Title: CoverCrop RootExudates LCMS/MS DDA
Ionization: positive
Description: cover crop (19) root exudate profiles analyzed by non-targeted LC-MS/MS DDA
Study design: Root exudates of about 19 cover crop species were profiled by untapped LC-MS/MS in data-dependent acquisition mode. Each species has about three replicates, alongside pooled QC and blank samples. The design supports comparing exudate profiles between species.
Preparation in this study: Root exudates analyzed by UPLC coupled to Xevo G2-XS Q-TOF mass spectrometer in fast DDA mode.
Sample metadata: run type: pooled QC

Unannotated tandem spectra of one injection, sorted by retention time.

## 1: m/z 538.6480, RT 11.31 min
-----
{109.1046, 631},
{133.0844, 473},
{196.0270, 473},
{250.8940, 552},
{256.2720, 473},
{281.0904, 552},
{301.1802, 789},
{309.2900, 473},
{319.2362, 763},
{325.7922, 500},
{343.2017, 579},
{364.9290, 526},
{366.7910, 816},
{372.8699, 526},
{381.1741, 579},
{423.3797, 789},
{427.1855, 526},
{456.8389, 631},
{480.1494, 552},
{498.3881, 921},
{499.3105, 657},
{499.3328, 552},
{503.3369, 605},
{506.2321, 684},
{520.4293, 999}
-----

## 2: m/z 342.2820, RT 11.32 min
-----
{81.0671, 203},
{93.0689, 203},
{95.0904, 159},
{116.0531, 212},
{121.1036, 380},
{131.0509, 247},
{157.1049, 195},
{173.0589, 168},
{183.0123, 159},
{191.0519, 274},
{199.0529, 247},
{201.0325, 168},
{214.1260, 159},
{217.0469, 186},
{230.1491, 256},
{241.0943, 177},
{244.0626, 177},
{257.0236, 177},
{262.0959, 177},
{269.1239, 813},
{271.2375, 168},
{301.0587, 186},
{301.0767, 999},
{301.1869, 575},
{306.2318, 159},
{307.1677, 212},
{325.1844, 159},
{325.1972, 177},
{327.1966, 247}
-----

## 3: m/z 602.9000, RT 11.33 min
-----
{60.0561, 321},
{175.1430, 205},
{189.1452, 178},
{189.8696, 303},
{217.1813, 294},
{234.1523, 196},
{248.0971, 294},
{273.1760, 464},
{292.1849, 178},
{313.2746, 178},
{325.2727, 232},
{382.2261, 214},
{391.8729, 276},
{393.3195, 241},
{401.1756, 214},
{433.2377, 187},
{439.1422, 268},
{458.3357, 178},
{460.2720, 294},
{503.2558, 169},
{505.2832, 187},
{505.3528, 999},
{519.8273, 196},
{521.2917, 214},
{526.6495, 187},
{544.3326, 187},
{562.2733, 196},
{567.4052, 196},
{569.3705, 177},
{569.3915, 430},
{584.8436, 455}
-----

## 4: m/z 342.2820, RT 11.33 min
-----
{136.0838, 102},
{144.0817, 141},
{145.0326, 141},
{161.0195, 88},
{162.1272, 288},
{186.1189, 141},
{212.2511, 161},
{213.0754, 102},
{213.8676, 102},
{214.1717, 122},
{215.0376, 117},
{218.1375, 93},
{218.2000, 112},
{234.1276, 141},
{254.1018, 88},
{261.0414, 136},
{269.1305, 356},
{283.1663, 93},
{293.1534, 88},
{301.0717, 292},
{302.0903, 88},
{318.2515, 161},
{325.1786, 151},
{325.2027, 107},
{325.2705, 88},
{342.2816, 999}
-----

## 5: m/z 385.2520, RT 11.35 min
-----
{81.0665, 311},
{147.1203, 587},
{151.0809, 708},
{171.0845, 311},
{217.1073, 397},
{220.1030, 345},
{229.1051, 328},
{237.0592, 414},
{242.0901, 639},
{243.1743, 311},
{257.1505, 311},
{311.2155, 397},
{327.0576, 380},
{345.2723, 449},
{385.2578, 999}
-----

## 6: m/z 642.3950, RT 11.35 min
-----
{131.1032, 132},
{135.0808, 159},
{148.1261, 159},
{153.1021, 119},
{181.0513, 185},
{183.1079, 238},
{221.0349, 119},
{244.8857, 132},
{276.1443, 119},
{294.2098, 152},
{295.1335, 999},
{330.1762, 245},
{357.1406, 245},
{380.9093, 132},
{380.9601, 172},
{424.1655, 278},
{432.3589, 199},
{438.7572, 126},
{461.2549, 159},
{461.8556, 185},
{512.3367, 179},
{549.2408, 324},
{553.8116, 165},
{557.3340, 410},
{559.9460, 172},
{576.7489, 139},
{581.3651, 265},
{583.2720, 159},
{586.3352, 165},
{602.3731, 132},
{607.3042, 132},
{607.3760, 159},
{613.4136, 165},
{615.3218, 159},
{621.3906, 152},
{626.4806, 139}
-----

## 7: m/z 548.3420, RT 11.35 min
-----
{59.0496, 514},
{113.0938, 714},
{147.1046, 714},
{177.0027, 542},
{234.1414, 714},
{243.1610, 571},
{251.2436, 799},
{270.1503, 571},
{291.1798, 599},
{291.2193, 599},
{293.0291, 999},
{325.0411, 685},
{336.3355, 714},
{403.3501, 714},
{473.2985, 599},
{490.4371, 714},
{504.3286, 514},
{505.2339, 571},
{545.1434, 571}
-----

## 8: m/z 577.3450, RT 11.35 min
-----
{90.9793, 129},
{100.1071, 143},
{103.0708, 194},
{117.0917, 158},
{132.9860, 186},
{133.0970, 129},
{164.9213, 143},
{189.0669, 136},
{238.9405, 158},
{272.0583, 344},
{291.9656, 208},
{294.2825, 129},
{295.1981, 129},
{297.3473, 237},
{328.2016, 143},
{362.1898, 136},
{362.3292, 143},
{378.1512, 136},
{396.1346, 143},
{423.2950, 208},
{472.1994, 136},
{477.7450, 172},
{513.3731, 194},
{519.2811, 237},
{519.4048, 151},
{532.3054, 129},
{537.3524, 136},
{558.0250, 143},
{560.4728, 143},
{577.3511, 999}
-----

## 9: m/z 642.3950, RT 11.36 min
-----
{117.0906, 115},
{124.0834, 214},
{145.1137, 110},
{148.0700, 104},
{174.0346, 104},
{183.1419, 154},
{203.1587, 110},
{208.8875, 110},
{235.1159, 115},
{249.1115, 115},
{250.1492, 159},
{295.1349, 258},
{337.2558, 99},
{364.2796, 104},
{436.1949, 219},
{441.3016, 137},
{448.1324, 104},
{467.7715, 357},
{468.3401, 121},
{473.2018, 115},
{486.2788, 132},
{516.4579, 110},
{520.9026, 99},
{522.7335, 137},
{544.4375, 104},
{549.2188, 115},
{566.1557, 187},
{583.5562, 104},
{607.3688, 154},
{607.3893, 110},
{607.4193, 110},
{625.2383, 115},
{633.3860, 110},
{637.3875, 165},
{642.3919, 999}
-----

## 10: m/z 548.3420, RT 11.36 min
-----
{166.0644, 600},
{175.1276, 450},
{225.0749, 999},
{238.1362, 575},
{245.1489, 525},
{250.1481, 525},
{261.2516, 575},
{303.0345, 475},
{359.2042, 525},
{363.2644, 500},
{393.2398, 450},
{397.2085, 674},
{415.2172, 600},
{449.2852, 475},
{477.2098, 475},
{477.3083, 475},
{480.3063, 450},
{500.3124, 500}
-----

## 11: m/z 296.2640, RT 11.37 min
-----
{71.0534, 54},
{102.0926, 28},
{114.0933, 24},
{213.1804, 36},
{214.0102, 23},
{214.2176, 999},
{215.2231, 50},
{224.1558, 34},
{256.2655, 202}
-----

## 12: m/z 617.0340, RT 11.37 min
-----
{101.0514, 513},
{113.0653, 594},
{120.0900, 594},
{185.0236, 567},
{270.1143, 486},
{337.0894, 513},
{355.0871, 810},
{357.1467, 567},
{401.2875, 540},
{421.8732, 486},
{447.2890, 999},
{475.3344, 513},
{486.5241, 594},
{498.3531, 621},
{501.2640, 648},
{505.3279, 540},
{541.2784, 594},
{548.7827, 486},
{558.8601, 567},
{583.3746, 594},
{599.8202, 513}
-----

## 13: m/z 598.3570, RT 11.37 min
-----
{131.0709, 404},
{146.0157, 531},
{146.9847, 595},
{175.1335, 510},
{177.1067, 510},
{204.0511, 489},
{208.1276, 850},
{234.8850, 553},
{252.1416, 425},
{255.0594, 489},
{262.8434, 468},
{301.0602, 659},
{313.1162, 935},
{324.2598, 702},
{377.2188, 786},
{383.2962, 425},
{401.1384, 531},
{440.4413, 510},
{445.9610, 446},
{464.0777, 446},
{480.3019, 446},
{483.3124, 425},
{484.0917, 425},
{525.2522, 574},
{531.3876, 425},
{539.2074, 425},
{540.3106, 914},
{543.1869, 829},
{552.3660, 872},
{557.2113, 765},
{561.3604, 574},
{571.9494, 510},
{575.3312, 999},
{581.8374, 446},
{586.6070, 553},
{595.4205, 531}
-----

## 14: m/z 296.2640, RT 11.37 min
-----
{79.0553, 22},
{88.0731, 20},
{88.0766, 50},
{115.9709, 30},
{116.1064, 29},
{214.2170, 999},
{215.2192, 77},
{237.2192, 21},
{255.1345, 25},
{255.2309, 23},
{256.2625, 230},
{256.2840, 40}
-----

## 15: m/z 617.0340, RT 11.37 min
-----
{90.9741, 219},
{101.0720, 451},
{116.0759, 232},
{171.1454, 414},
{175.1240, 280},
{204.1259, 353},
{221.2378, 658},
{223.2344, 366},
{263.1530, 500},
{271.1667, 232},
{331.2250, 256},
{339.1823, 475},
{371.2402, 232},
{387.2367, 317},
{389.2436, 341},
{400.7788, 219},
{406.2609, 317},
{425.2729, 232},
{437.1878, 548},
{439.8432, 487},
{485.7306, 232},
{527.3104, 219},
{543.8326, 305},
{564.3571, 414},
{576.1888, 256},
{583.8678, 317},
{586.9006, 999},
{600.6074, 378}
-----

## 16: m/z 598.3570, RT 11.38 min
-----
{59.0506, 228},
{103.0425, 329},
{117.9563, 228},
{131.0701, 341},
{133.0836, 266},
{145.1078, 417},
{165.1240, 266},
{173.1239, 278},
{174.0283, 266},
{177.1225, 949},
{180.0667, 253},
{201.0896, 228},
{214.1519, 304},
{296.8225, 493},
{304.7169, 291},
{313.1206, 266},
{313.2833, 468},
{383.2201, 481},
{387.8212, 455},
{405.6533, 430},
{426.2058, 240},
{426.9749, 266},
{440.3446, 240},
{441.2896, 291},
{453.2782, 266},
{489.7799, 304},
{517.2485, 999},
{541.2629, 367},
{558.8425, 228},
{559.3014, 304},
{578.3380, 278}
-----

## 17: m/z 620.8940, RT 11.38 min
-----
{133.0813, 111},
{141.9982, 100},
{170.1167, 111},
{216.9129, 111},
{267.0718, 100},
{291.1902, 100},
{313.3017, 100},
{388.2125, 216},
{413.1249, 160},
{444.9820, 116},
{449.3546, 105},
{460.7795, 116},
{469.2519, 127},
{490.1290, 155},
{553.6805, 116},
{566.1577, 138},
{573.8290, 100},
{576.3123, 111},
{579.7246, 133},
{580.2899, 111},
{592.4020, 127},
{598.3636, 149},
{599.3507, 100},
{605.2845, 127},
{615.1022, 111},
{620.8854, 999}
-----

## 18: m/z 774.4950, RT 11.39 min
-----
{125.0812, 73},
{235.0815, 91},
{241.2542, 77},
{299.8554, 70},
{312.8323, 77},
{353.1912, 73},
{397.7427, 73},
{479.2607, 66},
{552.6140, 88},
{616.4491, 80},
{645.3419, 322},
{651.8607, 88},
{658.4330, 88},
{692.9628, 73},
{701.5230, 113},
{703.9930, 113},
{766.8763, 110},
{774.4973, 999}
-----

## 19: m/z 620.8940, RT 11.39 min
-----
{104.1078, 95},
{232.0546, 82},
{243.0954, 113},
{305.1771, 91},
{315.1446, 91},
{318.2170, 82},
{332.1937, 86},
{453.2031, 113},
{455.2576, 91},
{474.1912, 91},
{484.2304, 154},
{520.6758, 304},
{521.3070, 127},
{523.3867, 136},
{538.6635, 100},
{539.9925, 118},
{556.3848, 86},
{580.4369, 86},
{586.1451, 113},
{592.3795, 109},
{596.6824, 86},
{604.4066, 150},
{613.0381, 109},
{616.1083, 163},
{620.8869, 999}
-----

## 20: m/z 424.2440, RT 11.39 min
-----
{96.9166, 196},
{105.0694, 355},
{105.0760, 999},
{130.1605, 158},
{133.0876, 136},
{147.0924, 264},
{151.0998, 188},
{167.0903, 136},
{182.9727, 173},
{196.9735, 136},
{211.0682, 196},
{223.1183, 173},
{236.1199, 173},
{242.1207, 173},
{259.7980, 181},
{267.2414, 136},
{276.7068, 143},
{288.9392, 136},
{309.1674, 219},
{311.1719, 460},
{323.2546, 181},
{328.1437, 234},
{337.2146, 158},
{348.2561, 181},
{367.0626, 219},
{368.2425, 143},
{377.0352, 136},
{383.1739, 173},
{383.1964, 535},
{383.2392, 354},
{384.2448, 347},
{386.1964, 181},
{394.3729, 151}
-----

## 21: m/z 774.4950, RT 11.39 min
-----
{119.0883, 43},
{177.1216, 52},
{333.1696, 62},
{339.9692, 45},
{362.2076, 51},
{398.2498, 78},
{435.7184, 35},
{509.4017, 49},
{568.2526, 54},
{573.8689, 39},
{583.2389, 39},
{596.2559, 35},
{646.0065, 56},
{646.8167, 37},
{648.3396, 47},
{651.9225, 51},
{691.9013, 35},
{715.4510, 43},
{728.5115, 45},
{733.0271, 84},
{733.3411, 35},
{754.2651, 39},
{774.4977, 999}
-----

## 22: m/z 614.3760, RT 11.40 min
-----
{89.0647, 156},
{101.0946, 164},
{115.1177, 319},
{117.0888, 295},
{133.0832, 164},
{151.0673, 180},
{177.1140, 180},
{189.1508, 352},
{208.1347, 156},
{220.1242, 156},
{229.9876, 147},
{244.8457, 172},
{247.1901, 180},
{269.0382, 205},
{276.1279, 229},
{310.2026, 377},
{321.1888, 156},
{358.2161, 287},
{365.7169, 147},
{371.2313, 369},
{415.2543, 999},
{420.2647, 197},
{440.2730, 213},
{447.1067, 188},
{450.2754, 180},
{489.3021, 197},
{529.2227, 147},
{553.3200, 164},
{555.3622, 409},
{603.6970, 246},
{612.3716, 180}
-----

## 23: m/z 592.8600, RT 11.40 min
-----
{87.0415, 62},
{126.1325, 111},
{139.0224, 154},
{167.0731, 99},
{177.1108, 71},
{197.0801, 80},
{216.1121, 62},
{241.2203, 65},
{247.0619, 71},
{295.2025, 77},
{333.1852, 55},
{367.1733, 80},
{388.9335, 65},
{395.2271, 62},
{404.2104, 55},
{439.2732, 55},
{444.9546, 95},
{455.9879, 62},
{470.1747, 68},
{473.2240, 55},
{503.3924, 62},
{518.8329, 102},
{528.4400, 77},
{531.3669, 289},
{548.8593, 74},
{552.2713, 62},
{552.4042, 71},
{563.3853, 200},
{575.3902, 77},
{592.8669, 999}
-----

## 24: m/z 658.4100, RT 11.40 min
-----
{89.0581, 469},
{117.0995, 999},
{133.0836, 288},
{157.1039, 424},
{159.0675, 303},
{175.1460, 545},
{238.0825, 288},
{263.0912, 288},
{291.1805, 333},
{329.0984, 288},
{329.1839, 272},
{369.2797, 318},
{381.0691, 303},
{388.4331, 288},
{392.1911, 272},
{422.1436, 288},
{424.2736, 288},
{434.2232, 333},
{436.9420, 288},
{463.3152, 893},
{490.3125, 575},
{599.3525, 318},
{601.3233, 454},
{601.4269, 454},
{618.9788, 318},
{619.2762, 303},
{620.9025, 303},
{640.3262, 636}
-----

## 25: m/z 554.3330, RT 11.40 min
-----
{96.9204, 281},
{107.0806, 295},
{117.9629, 365},
{123.9420, 295},
{144.9312, 281},
{219.0691, 323},
{220.1407, 281},
{226.9641, 575},
{263.1261, 281},
{269.0848, 772},
{295.0645, 253},
{300.2397, 337},
{304.0633, 463},
{309.2731, 253},
{309.2848, 999},
{320.2117, 449},
{331.2559, 253},
{345.7523, 631},
{371.2426, 281},
{414.2528, 323},
{509.1848, 295},
{513.3267, 463},
{518.3655, 253},
{526.8484, 463},
{536.4635, 281},
{537.3746, 253}
-----

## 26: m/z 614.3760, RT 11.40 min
-----
{89.0632, 392},
{103.0760, 428},
{127.0952, 375},
{133.0860, 749},
{199.0860, 446},
{205.1476, 464},
{252.2082, 375},
{292.1711, 999},
{293.1841, 517},
{309.0908, 339},
{313.2811, 553},
{315.6776, 500},
{327.0861, 339},
{342.1966, 428},
{372.3013, 410},
{390.0607, 428},
{396.7610, 571},
{397.7407, 357},
{401.2825, 464},
{416.2541, 410},
{482.0591, 357},
{504.8497, 357},
{513.8119, 339},
{517.4118, 624},
{530.1219, 821},
{574.1588, 410},
{574.3071, 589},
{600.3716, 624}
-----

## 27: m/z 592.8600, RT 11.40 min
-----
{112.1136, 705},
{133.0883, 372},
{169.0208, 626},
{185.0792, 392},
{207.0153, 450},
{226.1025, 685},
{255.0714, 803},
{289.1467, 372},
{319.2263, 607},
{361.1275, 450},
{387.3171, 392},
{390.9913, 411},
{415.2722, 450},
{421.0319, 999},
{458.2424, 470},
{467.2055, 392},
{483.2643, 529},
{488.7627, 411},
{494.3118, 411},
{509.2449, 372},
{525.2729, 489},
{533.6741, 431},
{535.2914, 411},
{551.2450, 470},
{551.3880, 725},
{555.4207, 548},
{557.4221, 529}
-----

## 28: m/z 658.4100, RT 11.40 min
-----
{117.0891, 307},
{121.0675, 307},
{133.0916, 999},
{161.0181, 366},
{175.1410, 453},
{239.1349, 292},
{284.9116, 292},
{288.1883, 336},
{291.1748, 409},
{311.2072, 351},
{316.2078, 380},
{323.0015, 395},
{327.1810, 307},
{353.2513, 716},
{354.3535, 351},
{367.0161, 366},
{459.2712, 278},
{493.0323, 366},
{534.3969, 336},
{536.7563, 322},
{558.7570, 307},
{563.6562, 380},
{571.1553, 526},
{607.8562, 819},
{616.9800, 366},
{618.3768, 482},
{629.8922, 278},
{641.3615, 409}
-----

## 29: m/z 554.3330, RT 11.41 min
-----
{114.0910, 391},
{133.0901, 521},
{149.1225, 413},
{177.1171, 434},
{255.0975, 456},
{255.1162, 543},
{256.1951, 890},
{275.1752, 478},
{289.1572, 413},
{290.1605, 673},
{309.2821, 912},
{310.2906, 434},
{340.8334, 586},
{361.9974, 434},
{449.7378, 521},
{477.1727, 391},
{491.1303, 521},
{493.2553, 564},
{496.3102, 478},
{505.2588, 999},
{508.3217, 413},
{509.3528, 695},
{514.2972, 543},
{514.3244, 652},
{515.2894, 391},
{519.4286, 434},
{519.7811, 586},
{525.8408, 586},
{535.3936, 543},
{546.9241, 564}
-----

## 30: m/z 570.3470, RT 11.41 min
-----
{101.0622, 814},
{113.1010, 388},
{133.0808, 703},
{133.0959, 462},
{145.1258, 518},
{235.0448, 536},
{235.1556, 351},
{252.2756, 444},
{253.0546, 481},
{331.1226, 444},
{353.0586, 388},
{369.3609, 388},
{371.2252, 814},
{400.7458, 462},
{447.2609, 500},
{457.0172, 721},
{467.9351, 388},
{469.2986, 444},
{486.9886, 610},
{496.8281, 518},
{527.3437, 684},
{529.9886, 536},
{535.7898, 888},
{543.8521, 999},
{548.3195, 388},
{553.3190, 500},
{560.1698, 481}
-----
